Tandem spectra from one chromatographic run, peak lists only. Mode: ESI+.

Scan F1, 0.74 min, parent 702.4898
data = [(80.948, 100), (82.946, 24), (292.783, 13), (303.316, 7), (294.783, 6), (350.744, 6), (342.814, 5), (352.843, 5), (256.821, 5), (98.919, 5), (198.862, 5), (71.981, 5)]

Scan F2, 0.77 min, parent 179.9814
data = [(100.025, 100), (118.035, 46), (82.014, 37), (179.981, 31), (174.976, 5), (123.040, 5), (156.965, 3)]

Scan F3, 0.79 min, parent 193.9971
data = [(100.025, 100), (135.044, 48), (118.035, 42), (179.981, 41), (82.014, 37), (96.995, 16), (188.991, 13), (58.066, 13), (74.097, 8), (170.981, 6), (91.024, 5), (179.951, 4)]

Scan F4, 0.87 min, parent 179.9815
data = [(100.025, 100), (118.035, 44), (82.014, 33), (179.981, 29), (162.091, 10), (174.975, 6), (123.041, 5), (134.096, 4)]

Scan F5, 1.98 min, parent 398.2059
data = [(303.132, 100), (285.166, 46), (267.155, 34), (208.059, 32), (285.122, 21), (190.048, 9), (326.148, 8), (74.097, 5)]

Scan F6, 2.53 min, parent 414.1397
data = [(74.097, 100), (57.071, 11), (303.329, 5), (304.121, 4), (396.125, 3), (350.125, 3)]

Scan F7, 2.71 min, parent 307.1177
data = [(289.116, 100), (234.113, 93), (215.106, 83), (173.096, 80), (124.076, 76), (201.090, 69), (261.119, 69), (245.130, 67), (243.100, 65), (159.081, 64), (145.101, 63), (218.894, 53), (187.075, 53), (74.097, 50), (197.096, 49), (187.112, 48), (161.096, 48), (289.153, 47)]

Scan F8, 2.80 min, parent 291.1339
data = [(291.133, 100), (273.121, 20), (245.121, 19), (199.111, 17), (143.086, 14), (217.087, 14), (161.108, 14), (173.096, 13), (157.101, 13), (203.107, 12), (131.086, 12), (189.091, 12), (199.076, 12), (159.080, 12), (175.075, 12), (246.113, 12), (263.139, 12), (185.097, 11)]

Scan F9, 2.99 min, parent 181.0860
data = [(135.080, 100), (181.083, 77), (163.075, 60), (95.050, 51), (99.044, 46), (93.070, 32), (107.086, 30), (121.065, 29), (157.948, 29), (111.081, 23), (153.091, 22), (117.070, 16), (139.075, 16), (79.055, 14), (83.050, 13), (121.102, 12), (71.050, 10), (139.982, 9)]

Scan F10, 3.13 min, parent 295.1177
data = [(203.107, 100), (161.096, 99), (189.090, 86), (154.087, 83), (231.100, 78), (190.123, 75), (208.097, 73), (250.107, 73), (124.076, 73), (218.273, 71), (277.153, 71), (249.111, 67), (190.088, 67), (277.113, 65), (109.065, 62), (175.076, 58), (159.117, 58), (249.159, 58)]

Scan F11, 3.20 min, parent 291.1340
data = [(291.133, 100), (245.119, 24), (273.119, 21), (246.113, 20), (202.124, 19), (96.045, 18), (145.101, 18), (199.112, 18), (143.086, 17), (185.096, 17), (173.096, 17), (157.101, 16), (227.107, 16), (159.117, 15), (171.117, 15), (189.092, 14), (203.107, 14), (152.071, 14)]

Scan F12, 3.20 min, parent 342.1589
data = [(342.159, 100), (229.002, 91), (324.148, 52), (176.110, 43), (74.097, 34), (227.022, 30), (247.012, 15), (210.992, 4), (219.184, 4)]

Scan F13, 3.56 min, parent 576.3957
data = [(74.097, 100), (57.071, 12), (303.319, 5), (89.060, 5), (255.148, 3)]

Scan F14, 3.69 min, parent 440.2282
data = [(74.097, 100), (57.071, 10), (218.151, 8)]

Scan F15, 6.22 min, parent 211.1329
data = [(123.081, 100), (153.091, 81), (211.132, 76), (151.112, 38), (111.044, 19), (125.096, 18), (71.050, 17), (165.128, 14), (193.121, 12), (107.086, 12), (95.086, 12), (147.117, 11), (81.070, 11), (123.116, 10), (113.059, 9), (119.085, 9), (69.070, 9), (109.065, 7)]

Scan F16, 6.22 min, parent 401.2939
data = [(74.097, 100), (183.162, 9), (199.113, 5), (303.330, 5), (95.086, 5), (157.101, 5), (309.149, 5), (107.086, 5), (195.117, 5), (309.185, 4), (337.178, 4), (109.065, 3), (83.050, 3), (161.096, 3), (93.070, 3), (185.132, 3), (208.126, 3), (105.070, 3)]

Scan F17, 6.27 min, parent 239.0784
data = [(239.078, 100), (89.060, 11), (179.107, 10), (119.086, 9), (183.117, 9), (169.102, 8), (193.123, 8), (121.101, 7), (107.086, 7), (105.071, 7), (109.102, 6), (133.102, 6), (211.150, 6), (95.086, 6), (211.111, 6), (230.230, 5), (195.118, 5), (179.071, 5)]

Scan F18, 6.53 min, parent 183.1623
data = [(74.097, 100), (113.964, 18), (57.071, 11), (131.975, 10), (159.945, 6), (155.085, 6), (98.985, 5), (168.093, 5), (137.096, 5), (159.970, 4), (123.081, 4), (95.086, 4), (72.938, 4)]

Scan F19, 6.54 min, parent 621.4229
data = [(74.097, 100), (183.162, 46), (185.159, 11), (147.186, 6), (107.086, 5), (112.021, 4), (331.856, 4)]

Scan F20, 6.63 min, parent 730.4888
data = [(183.163, 100), (74.097, 99), (218.155, 22), (185.159, 19), (147.186, 11), (292.227, 8), (116.057, 5), (75.100, 4), (317.823, 4), (460.840, 4)]

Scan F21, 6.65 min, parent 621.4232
data = [(74.097, 100), (183.162, 52), (185.159, 10), (147.184, 9), (384.734, 5), (303.323, 5), (430.989, 4), (254.845, 4), (411.111, 4), (161.803, 4), (328.365, 4), (107.136, 3)]

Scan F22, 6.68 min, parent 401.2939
data = [(74.097, 100), (183.162, 11), (218.037, 7), (218.012, 5), (145.102, 5), (173.096, 4), (383.190, 4), (303.312, 4), (107.086, 4), (105.070, 3), (209.133, 3), (239.143, 3), (311.162, 3), (143.086, 3), (183.116, 3), (255.140, 3), (57.070, 3), (313.180, 3)]

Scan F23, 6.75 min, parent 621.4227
data = [(74.097, 100), (183.162, 39), (185.161, 8), (147.186, 6), (126.163, 5), (400.155, 4), (75.100, 4)]

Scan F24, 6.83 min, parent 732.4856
data = [(74.097, 100), (183.162, 50), (185.159, 22), (147.186, 15), (224.748, 6), (93.067, 5), (51.053, 5), (291.903, 5)]

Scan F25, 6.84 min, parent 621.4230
data = [(74.097, 100), (183.163, 46), (185.160, 12), (147.186, 11), (218.269, 10)]

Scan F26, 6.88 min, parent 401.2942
data = [(74.097, 100), (217.758, 13), (183.163, 11), (288.008, 6), (355.190, 4), (121.101, 3), (337.178, 3)]

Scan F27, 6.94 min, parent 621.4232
data = [(74.097, 100), (183.162, 48), (185.159, 11), (147.186, 7), (303.335, 4), (75.100, 4)]

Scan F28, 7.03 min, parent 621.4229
data = [(74.097, 100), (183.163, 44), (185.160, 12), (147.186, 10), (57.071, 4), (279.292, 3), (269.764, 3)]

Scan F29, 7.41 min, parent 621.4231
data = [(74.097, 100), (183.162, 55), (185.160, 11), (147.186, 9)]

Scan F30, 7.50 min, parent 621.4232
data = [(74.097, 100), (183.162, 53), (185.160, 13), (147.186, 8)]

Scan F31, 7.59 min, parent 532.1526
data = [(74.097, 100), (418.995, 90), (532.152, 72), (402.964, 33), (400.984, 29), (57.071, 10), (417.015, 5), (240.837, 4), (66.952, 4)]

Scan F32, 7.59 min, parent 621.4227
data = [(74.097, 100), (183.162, 52), (185.159, 12), (147.186, 9), (75.100, 4), (303.316, 3)]

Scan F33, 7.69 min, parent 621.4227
data = [(74.097, 100), (183.163, 45), (147.186, 11), (185.160, 8)]

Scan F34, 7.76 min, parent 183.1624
data = [(74.097, 100), (113.964, 16), (57.071, 12), (131.975, 6), (72.938, 5), (95.086, 5), (159.969, 5), (159.946, 4), (81.070, 4), (155.143, 3), (155.975, 3), (109.101, 3)]

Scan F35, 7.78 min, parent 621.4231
data = [(74.097, 100), (183.163, 57), (185.159, 14), (218.135, 8), (147.186, 8), (303.325, 4)]

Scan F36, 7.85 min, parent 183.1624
data = [(74.097, 100), (113.964, 16), (57.071, 11), (131.974, 9), (72.938, 5), (159.969, 5), (159.946, 4), (123.117, 4), (155.976, 3), (95.086, 3)]

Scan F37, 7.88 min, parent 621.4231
data = [(74.097, 100), (183.162, 50), (185.160, 13), (147.187, 9), (218.992, 8)]

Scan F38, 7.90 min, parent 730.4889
data = [(183.162, 100), (74.097, 100), (185.159, 21), (147.186, 12), (292.228, 6), (294.225, 5), (378.198, 3)]

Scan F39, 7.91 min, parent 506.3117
data = [(74.097, 100), (57.071, 10), (157.062, 5)]

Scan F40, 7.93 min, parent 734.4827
data = [(74.097, 100), (185.160, 50), (183.163, 44), (147.186, 20), (565.574, 7), (105.908, 6), (246.215, 6)]

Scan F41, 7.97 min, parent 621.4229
data = [(74.097, 100), (183.162, 60), (185.159, 13), (147.186, 9)]

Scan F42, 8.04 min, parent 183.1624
data = [(74.097, 100), (113.964, 20), (131.974, 11), (57.071, 9), (72.938, 5), (81.070, 4), (155.975, 4), (159.945, 3), (123.117, 3), (141.958, 3)]

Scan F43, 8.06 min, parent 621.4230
data = [(74.097, 100), (183.162, 47), (185.159, 14), (147.186, 12), (217.996, 8)]

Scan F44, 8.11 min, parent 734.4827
data = [(74.097, 100), (183.163, 48), (185.159, 44), (219.041, 19), (147.186, 12), (102.048, 5), (653.418, 5), (130.061, 5), (163.873, 5), (583.381, 5), (221.088, 5)]

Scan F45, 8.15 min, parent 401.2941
data = [(74.097, 100), (183.162, 12), (355.210, 7), (147.186, 3)]

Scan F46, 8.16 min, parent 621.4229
data = [(74.097, 100), (183.162, 59), (185.159, 15), (147.185, 8), (220.793, 4)]

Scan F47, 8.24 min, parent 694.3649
data = [(74.097, 100), (57.071, 10), (303.336, 3)]

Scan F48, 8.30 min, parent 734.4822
data = [(74.097, 100), (185.159, 44), (183.162, 38), (147.186, 9), (296.675, 5), (263.140, 5), (88.904, 4), (100.065, 4)]

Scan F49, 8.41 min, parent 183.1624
data = [(74.097, 100), (113.964, 18), (57.071, 10), (131.974, 9), (95.086, 5), (85.102, 5), (72.938, 5), (159.969, 4), (113.096, 4), (81.070, 4)]

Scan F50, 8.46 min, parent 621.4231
data = [(74.097, 100), (183.162, 54), (621.418, 19), (185.159, 11), (147.186, 10), (303.334, 5)]

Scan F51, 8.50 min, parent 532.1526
data = [(532.153, 100), (74.097, 94), (418.995, 92), (402.965, 39), (400.986, 33), (57.071, 9), (224.985, 7), (234.254, 6), (82.987, 5), (88.965, 5), (70.026, 5), (63.037, 4)]

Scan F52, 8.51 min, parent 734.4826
data = [(74.097, 100), (185.160, 51), (183.163, 51), (147.186, 11), (387.973, 5)]

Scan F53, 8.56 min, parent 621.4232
data = [(74.097, 100), (183.162, 42), (185.159, 12), (147.186, 9), (621.416, 7)]

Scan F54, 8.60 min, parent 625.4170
data = [(74.097, 100), (185.159, 28), (183.162, 13), (110.043, 6), (190.061, 6), (147.186, 6)]

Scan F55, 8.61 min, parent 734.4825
data = [(74.097, 100), (183.163, 46), (185.159, 40), (147.186, 10), (57.070, 5), (208.047, 5), (672.598, 5), (177.066, 4), (687.818, 4), (534.655, 4), (627.734, 4)]

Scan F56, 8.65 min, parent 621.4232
data = [(74.097, 100), (183.163, 46), (185.159, 11), (147.186, 10)]

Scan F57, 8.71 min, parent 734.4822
data = [(74.097, 100), (185.159, 40), (183.162, 38), (217.021, 22), (216.994, 18), (303.331, 12), (147.185, 8), (89.950, 7), (86.022, 6), (464.901, 6), (539.636, 5)]

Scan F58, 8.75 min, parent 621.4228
data = [(74.097, 100), (183.162, 52), (185.160, 16), (147.186, 9), (221.807, 4)]

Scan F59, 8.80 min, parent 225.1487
data = [(225.147, 100), (57.071, 16), (109.065, 8), (207.118, 8), (95.086, 8), (123.117, 7), (210.103, 7), (149.133, 6), (183.117, 6), (119.871, 5), (93.071, 5)]

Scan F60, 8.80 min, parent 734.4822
data = [(74.097, 100), (185.160, 51), (183.162, 51), (220.079, 19), (147.186, 14), (242.181, 8), (318.151, 7), (173.213, 7), (127.953, 7), (117.882, 6), (71.938, 6), (58.066, 6), (56.064, 5)]

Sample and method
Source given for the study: environmental samples
MS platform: Q Exactive HF
Preparation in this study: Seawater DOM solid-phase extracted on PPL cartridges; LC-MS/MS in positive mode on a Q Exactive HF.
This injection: method: LC-MS/MS positive mode, Q Exactive HF; extract: PPL solid-phase extraction; setting: incubation experiment E1; material: seawater dissolved organic matter
Dataset: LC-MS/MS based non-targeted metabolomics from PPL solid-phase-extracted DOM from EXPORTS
